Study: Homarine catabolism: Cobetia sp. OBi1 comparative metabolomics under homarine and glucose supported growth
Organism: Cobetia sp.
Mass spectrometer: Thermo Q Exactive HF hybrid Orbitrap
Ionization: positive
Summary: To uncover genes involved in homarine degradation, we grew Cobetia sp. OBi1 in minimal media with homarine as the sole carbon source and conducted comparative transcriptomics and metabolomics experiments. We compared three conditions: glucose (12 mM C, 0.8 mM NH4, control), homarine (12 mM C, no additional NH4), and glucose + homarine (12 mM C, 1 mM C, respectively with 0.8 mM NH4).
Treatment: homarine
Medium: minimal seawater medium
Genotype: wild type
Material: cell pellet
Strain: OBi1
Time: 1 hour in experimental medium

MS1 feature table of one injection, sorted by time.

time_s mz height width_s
715 233.124 2.9e4 13
715 560.079 1.6e4 11
715 318.112 1.1e4 122
715 202.964 9.0e3 33
715 680.480 8.7e3 16
715 216.979 8.6e3 18
715 294.877 8.6e3 10
715 168.946 8.5e3 10
717 137.984 1.2e4 26
717 552.871 1.2e4 29
717 333.096 1.1e4 10
717 259.951 9.9e3 15
717 176.962 9.7e3 14
717 300.885 8.9e3 14
717 295.019 8.1e3 7
717 217.107 7.8e3 16
718 195.003 4.7e4 14
718 278.903 3.6e4 24
718 448.166 3.0e4 11
718 218.936 2.8e4 18
718 278.995 2.3e4 25
718 453.122 2.0e4 12
718 356.880 1.5e4 22
718 120.972 1.4e4 21
718 478.865 1.0e4 30
718 106.046 9.6e3 16
718 286.095 9.2e3 11
718 230.140 7.3e3 14
719 173.021 7.2e4 14
719 98.985 5.8e4 15
719 140.011 3.7e4 16
719 272.980 3.6e4 14
719 276.119 2.4e4 11
719 200.968 2.3e4 31
719 246.080 1.8e4 49
719 294.962 1.8e4 10
719 290.064 1.1e4 11
719 299.943 1.0e4 15
719 316.188 9.6e3 31
719 262.140 9.5e3 12
719 222.950 8.9e3 27
719 328.111 8.3e3 8
720 216.985 2.6e4 14
720 250.998 2.0e4 13
720 306.130 1.9e4 12
720 399.891 7.5e3 5
720 166.046 7.2e3 9
720 350.957 7.2e3 5
721 249.064 1.0e4 19
721 241.080 7.3e3 6
723 250.093 4.0e4 12
723 275.135 2.2e4 9
724 269.111 1.6e4 8
726 189.005 4.3e4 14
726 193.008 3.0e4 8
726 226.048 2.4e4 13
726 222.022 1.2e4 11
726 492.324 1.1e4 63
726 178.972 8.0e3 7
726 151.087 7.7e3 15
726 140.143 7.4e3 37
726 151.097 7.0e3 9
726 204.979 6.9e3 8
727 162.998 7.4e4 10
727 227.081 3.9e4 11
727 184.980 2.2e4 15
727 362.024 2.0e4 13
727 145.061 2.0e4 12
727 182.997 2.0e4 9
727 236.072 1.9e4 107
727 223.057 1.9e4 12
727 120.056 1.9e4 19
727 211.039 1.7e4 12
727 311.057 1.4e4 6
727 134.096 1.4e4 46
727 307.032 1.3e4 7
727 120.081 9.3e3 29
727 85.040 8.1e3 15
727 82.066 7.1e3 14
728 72.045 8.1e3 36
729 291.069 7.0e4 4
729 80.948 2.1e4 6
729 119.061 1.5e4 7
729 60.067 9.2e3 11
729 227.005 7.3e3 13
729 97.051 7.1e3 20
730 341.045 8.8e3 8
730 418.019 8.3e3 12
731 195.013 7.9e4 11
731 425.002 3.3e4 13
731 97.029 2.3e4 17
731 262.103 1.8e4 12
731 232.968 1.6e4 10
731 403.020 1.4e4 14
731 446.985 1.4e4 14
731 197.008 1.1e4 88
731 126.019 9.8e3 5
731 215.988 9.0e3 5
731 194.006 7.9e3 9
731 154.050 7.7e3 79
